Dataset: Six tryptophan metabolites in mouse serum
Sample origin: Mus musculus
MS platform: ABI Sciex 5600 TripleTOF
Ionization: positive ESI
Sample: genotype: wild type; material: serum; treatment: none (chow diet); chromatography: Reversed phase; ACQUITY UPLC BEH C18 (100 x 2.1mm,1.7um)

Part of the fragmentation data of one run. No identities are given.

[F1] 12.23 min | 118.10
m/z (Th):
55.9341; 56.9426; 58.0651; 59.0731; 59.9291; 61.9310; 71.9278; 72.9363; 76.9272; 89.9385; 100.9443
Relative:
158; 56; 999; 343; 71; 29; 84; 673; 65; 218; 37

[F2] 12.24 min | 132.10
m/z (Th):
62.9272; 62.9824; 71.9341; 72.9301; 72.9379; 73.9357; 90.9036; 90.9422; 103.9554
Relative:
999; 120; 576; 161; 995; 953; 108; 647; 538

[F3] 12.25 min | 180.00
m/z (Th):
108.0843; 124.0785; 137.0843
Relative:
466; 999; 787

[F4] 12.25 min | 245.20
m/z (Th):
55.0531; 57.0704; 67.0501; 67.0549; 81.0687; 95.0839; 109.1037; 113.0593; 129.0688; 161.0892; 161.1313; 171.0963; 171.1120; 185.0562; 203.1429; 203.8628; 209.1723; 227.1644; 227.1853
Relative:
437; 334; 121; 362; 398; 144; 769; 313; 167; 561; 374; 385; 193; 601; 420; 631; 426; 999; 999

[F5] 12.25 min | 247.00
m/z (Th):
105.0675; 121.0989; 130.0762; 131.0848; 133.1050; 143.0814; 145.0997; 148.0880; 165.0937; 171.0959; 179.0976; 187.1431; 201.1230; 201.1631; 211.1498; 229.1433
Relative:
128; 103; 107; 250; 72; 149; 38; 76; 80; 347; 167; 128; 133; 133; 204; 999

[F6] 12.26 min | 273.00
m/z (Th):
55.0167; 79.0501; 81.0338; 81.0728; 133.1050; 157.0321; 213.0960; 227.1082; 237.1980; 255.1083; 255.2108; 255.2236; 255.2499
Relative:
72; 52; 35; 70; 90; 24; 57; 293; 90; 914; 93; 93; 999

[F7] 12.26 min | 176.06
m/z (Th):
93.9011
Relative:
999

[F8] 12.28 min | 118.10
m/z (Th):
55.9344; 56.9402; 58.0644; 59.0732; 59.9308; 71.9287; 71.9388; 72.9364; 76.9348; 89.9382
Relative:
135; 50; 999; 335; 86; 211; 28; 397; 73; 171

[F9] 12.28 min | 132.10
m/z (Th):
62.9296; 72.9303; 72.9415; 73.0303; 73.9388; 89.9354; 90.9035; 90.9402; 103.9603
Relative:
999; 191; 753; 191; 416; 371; 400; 160; 171

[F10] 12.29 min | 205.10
m/z (Th):
65.0365; 105.0685; 129.0727; 149.0230
Relative:
528; 168; 372; 999

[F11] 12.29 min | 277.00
m/z (Th):
119.0841; 137.0594; 165.0519; 185.1320; 231.1741; 235.1615; 259.1288; 259.1665
Relative:
66; 36; 156; 83; 277; 373; 999; 245

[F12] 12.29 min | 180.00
m/z (Th):
180.1358
Relative:
999

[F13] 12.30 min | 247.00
m/z (Th):
55.0565; 91.0587; 117.0694; 124.0839; 125.0978; 129.0688; 153.0737; 158.9731; 169.0923; 172.9911; 185.0129; 187.1451; 211.1497; 215.0093; 229.1391
Relative:
327; 105; 119; 980; 492; 750; 136; 416; 143; 145; 823; 677; 719; 161; 999

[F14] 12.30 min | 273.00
m/z (Th):
55.0159; 123.0773; 157.0284; 193.1530; 228.1972; 237.1979; 255.1051; 255.1361
Relative:
152; 51; 314; 127; 207; 35; 999; 109

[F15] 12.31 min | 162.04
m/z (Th):
70.0658; 72.0473; 73.0273; 73.0381; 98.9616; 116.0678; 145.0853
Relative:
192; 97; 999; 125; 86; 515; 69

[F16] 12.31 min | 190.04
m/z (Th):
131.9002
Relative:
999

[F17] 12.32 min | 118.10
m/z (Th):
55.9335; 58.0646; 59.0723; 59.9297; 61.9282; 71.9307; 72.9368; 76.9311; 89.9302
Relative:
148; 999; 330; 67; 86; 180; 447; 116; 165

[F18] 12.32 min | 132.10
m/z (Th):
62.9272; 71.9270; 72.9324; 73.9353; 102.9496; 103.9542; 113.9602
Relative:
999; 95; 576; 295; 684; 344; 480

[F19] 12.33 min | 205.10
m/z (Th):
55.0561; 135.1148; 141.0627; 146.0595; 149.0670
Relative:
624; 326; 999; 678; 685

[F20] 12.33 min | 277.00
m/z (Th):
123.0915; 144.8678; 259.1256; 259.1899
Relative:
182; 198; 999; 794

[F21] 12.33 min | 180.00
m/z (Th):
81.0631; 96.0817; 108.0821; 136.0729
Relative:
363; 99; 314; 999

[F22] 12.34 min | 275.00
m/z (Th):
55.0533; 69.0679; 79.0535; 81.0694; 83.0848; 97.0999; 107.0846; 125.0951; 149.0963; 171.1008; 171.1230; 189.1067; 221.1519; 239.1643; 257.1720; 257.2679
Relative:
154; 48; 36; 23; 128; 200; 87; 352; 38; 777; 25; 26; 51; 53; 999; 20

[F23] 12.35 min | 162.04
m/z (Th):
70.0659; 73.0280; 98.9602; 116.0714; 127.9728; 131.0684; 144.0620; 144.0857; 147.0961
Relative:
295; 999; 26; 457; 30; 179; 125; 125; 95

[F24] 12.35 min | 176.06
m/z (Th):
146.1023
Relative:
999

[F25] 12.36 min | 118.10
m/z (Th):
55.0550; 55.9358; 56.9410; 58.0651; 59.0727; 59.9282; 71.9272; 72.9361; 76.9309; 89.9383
Relative:
26; 113; 35; 999; 354; 77; 206; 401; 113; 100

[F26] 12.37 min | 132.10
m/z (Th):
55.9343; 61.9302; 62.9282; 62.9374; 63.9276; 71.9277; 72.9280; 72.9376; 86.0954; 90.9010; 90.9360; 113.9611
Relative:
100; 280; 776; 141; 71; 717; 532; 999; 165; 339; 339; 570

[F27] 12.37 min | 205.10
m/z (Th):
77.0401; 91.0561; 95.0826; 105.0335; 123.0767; 130.9281; 131.0861; 141.0671; 145.0642; 163.1076; 187.1081; 190.0749
Relative:
789; 141; 48; 999; 55; 253; 338; 117; 59; 63; 505; 68

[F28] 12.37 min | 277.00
m/z (Th):
55.0540; 57.0353; 69.0321; 93.0735; 129.0625; 143.0802; 145.0166; 153.0696; 171.1167; 217.8556; 231.1780; 249.1788; 259.1302
Relative:
41; 42; 139; 108; 381; 201; 67; 138; 146; 330; 85; 88; 999

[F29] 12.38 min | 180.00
m/z (Th):
91.0541; 120.0776
Relative:
999; 574

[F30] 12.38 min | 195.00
m/z (Th):
65.0384; 77.0362; 91.0561; 95.0474; 119.0843; 121.0289; 149.0569; 163.0737; 165.0640; 167.0686
Relative:
155; 827; 183; 498; 139; 105; 312; 326; 82; 999

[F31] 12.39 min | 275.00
m/z (Th):
55.0555; 57.0710; 69.0717; 83.0835; 97.1042; 106.0884; 119.0858; 125.0949; 135.0772; 142.0785; 147.1184; 153.0923; 157.0994; 157.9640; 161.1332; 171.0984; 257.1715; 257.2635
Relative:
136; 74; 81; 45; 193; 25; 107; 164; 28; 88; 30; 61; 92; 92; 124; 352; 999; 353

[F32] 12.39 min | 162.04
m/z (Th):
70.0626; 72.0420; 73.0277; 116.0702; 132.0755; 143.9612; 144.0637; 147.0970
Relative:
217; 51; 999; 482; 23; 72; 120; 97

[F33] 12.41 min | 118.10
m/z (Th):
55.9335; 56.0476; 58.0653; 59.0735; 59.9293; 61.9270; 71.9283; 72.9373; 76.9297; 76.9345; 89.9403
Relative:
159; 20; 999; 365; 78; 37; 181; 444; 88; 47; 146

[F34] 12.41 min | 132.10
m/z (Th):
62.9276; 63.9264; 71.9272; 72.9292; 72.9395; 73.9364; 86.1016; 90.9383; 103.9585; 113.9558
Relative:
999; 153; 297; 163; 81; 328; 236; 606; 486; 272

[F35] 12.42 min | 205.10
m/z (Th):
77.0377; 77.0449; 91.0567; 105.0328; 105.0564; 117.0707; 121.0284; 123.0736; 123.0885; 128.9888; 144.0874; 145.0685; 149.0203; 149.0904; 159.1141; 187.1065; 187.1255; 190.1148
Relative:
781; 145; 304; 999; 68; 108; 146; 110; 147; 113; 80; 160; 121; 425; 251; 227; 91; 91

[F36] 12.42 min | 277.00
m/z (Th):
81.0637; 121.0991; 123.0392; 128.0654; 145.1033; 159.0792; 161.0526; 171.1352; 203.8005; 213.1677; 235.1745; 259.1219; 259.1680
Relative:
147; 538; 542; 553; 588; 411; 827; 426; 232; 951; 999; 787; 787

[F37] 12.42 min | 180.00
m/z (Th):
53.0378; 57.0325; 57.9375; 138.9634
Relative:
193; 999; 604; 935

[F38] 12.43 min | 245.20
m/z (Th):
81.0701; 95.0861; 119.0827; 121.1092; 142.0765; 181.1855; 227.1661; 227.1810
Relative:
175; 252; 282; 285; 308; 174; 487; 999

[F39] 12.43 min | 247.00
m/z (Th):
81.0688; 83.0823; 83.0906; 101.0671; 105.0715; 117.0734; 119.0838; 121.0998; 124.0877; 131.0894; 133.1003; 147.1124; 159.1220; 161.0911; 171.1038; 175.1144; 187.1454; 201.1274; 205.1115; 219.1764; 229.1454; 246.9977
Relative:
86; 174; 261; 192; 880; 413; 260; 210; 319; 656; 440; 232; 241; 121; 999; 379; 587; 541; 273; 565; 650; 150

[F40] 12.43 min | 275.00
m/z (Th):
70.0598; 81.0720; 83.0906; 88.0725; 97.0994; 107.0800; 118.9749; 125.0935; 129.0690; 133.0970; 135.1153; 158.9769; 171.1031; 171.1083; 175.0070; 229.1618; 239.1676; 257.0403; 257.0657; 257.1551; 257.1732
Relative:
156; 112; 170; 117; 553; 580; 272; 418; 71; 144; 652; 236; 575; 163; 165; 189; 578; 599; 300; 400; 999

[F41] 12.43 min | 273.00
m/z (Th):
81.0688; 140.9908; 143.9739; 153.0155; 154.0746; 156.9756; 161.0960; 161.1368; 170.9944; 172.0107; 199.0278; 228.1977; 237.1972; 237.2102; 255.0490; 255.2018
Relative:
109; 144; 97; 200; 150; 152; 154; 205; 485; 159; 399; 274; 124; 124; 999; 258

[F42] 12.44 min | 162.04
m/z (Th):
57.9331; 70.0670; 73.0283; 88.0764; 98.9571; 99.9667; 116.0696; 147.1107
Relative:
127; 123; 999; 39; 135; 63; 457; 101

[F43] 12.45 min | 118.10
m/z (Th):
55.9357; 56.0479; 58.0650; 59.0723; 59.9311; 61.9232; 61.9310; 71.9295; 72.9367; 76.9344; 89.9388
Relative:
116; 41; 999; 201; 195; 32; 32; 232; 507; 115; 320

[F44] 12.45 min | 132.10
m/z (Th):
56.9356; 62.9280; 71.9277; 72.9352; 73.9358; 89.9368; 90.9396; 103.9593; 113.9542
Relative:
261; 999; 352; 709; 476; 262; 132; 176; 148

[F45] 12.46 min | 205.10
m/z (Th):
55.0523; 72.0449; 83.0841; 91.0561; 105.0325; 117.0627; 123.0777; 145.1067; 177.0512
Relative:
139; 159; 86; 269; 96; 203; 364; 339; 999

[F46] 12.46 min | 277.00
m/z (Th):
57.0682; 109.0990; 119.0827; 149.1318; 161.0965; 171.1396; 179.0959; 221.1537; 231.1701; 235.1720; 259.0533; 259.1274; 259.1817
Relative:
96; 265; 92; 52; 54; 221; 282; 251; 193; 842; 136; 999; 68

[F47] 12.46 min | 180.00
m/z (Th):
119.0842; 153.0199
Relative:
587; 999

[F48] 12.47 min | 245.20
m/z (Th):
55.0516; 95.0909; 105.0339; 115.0501; 122.1007; 131.0918; 175.8558; 185.0939; 189.1672; 209.1756; 227.1759
Relative:
369; 108; 340; 355; 244; 506; 293; 601; 456; 479; 999

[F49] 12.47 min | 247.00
m/z (Th):
55.0508; 91.0496; 97.0638; 119.0839; 124.0833; 125.0593; 125.0956; 147.1226; 171.1053; 185.1304; 187.1485; 201.1623; 229.1375; 229.1515
Relative:
184; 157; 122; 135; 92; 46; 46; 100; 162; 112; 931; 117; 343; 999

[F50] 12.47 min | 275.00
m/z (Th):
55.0528; 55.0578; 79.0527; 81.0662; 83.0906; 91.0531; 93.0680; 114.9827; 119.0881; 121.1006; 131.0271; 142.9817; 147.1149; 160.9899; 163.1112; 170.9912; 171.1014; 172.9932; 201.0472; 257.0432; 257.1732; 257.2718
Relative:
94; 47; 151; 38; 116; 162; 164; 227; 277; 47; 97; 177; 51; 108; 162; 277; 793; 167; 60; 761; 999; 68

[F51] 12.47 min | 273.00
m/z (Th):
79.0549; 98.9727; 105.0694; 111.9873; 112.9899; 121.1006; 129.0745; 153.0199; 156.9853; 157.1056; 170.9972; 175.1471; 187.1593; 199.0247; 211.1687; 228.1931; 255.0439; 255.0542; 255.1367
Relative:
133; 179; 123; 127; 144; 99; 136; 111; 75; 282; 314; 159; 123; 127; 131; 249; 144; 999; 48
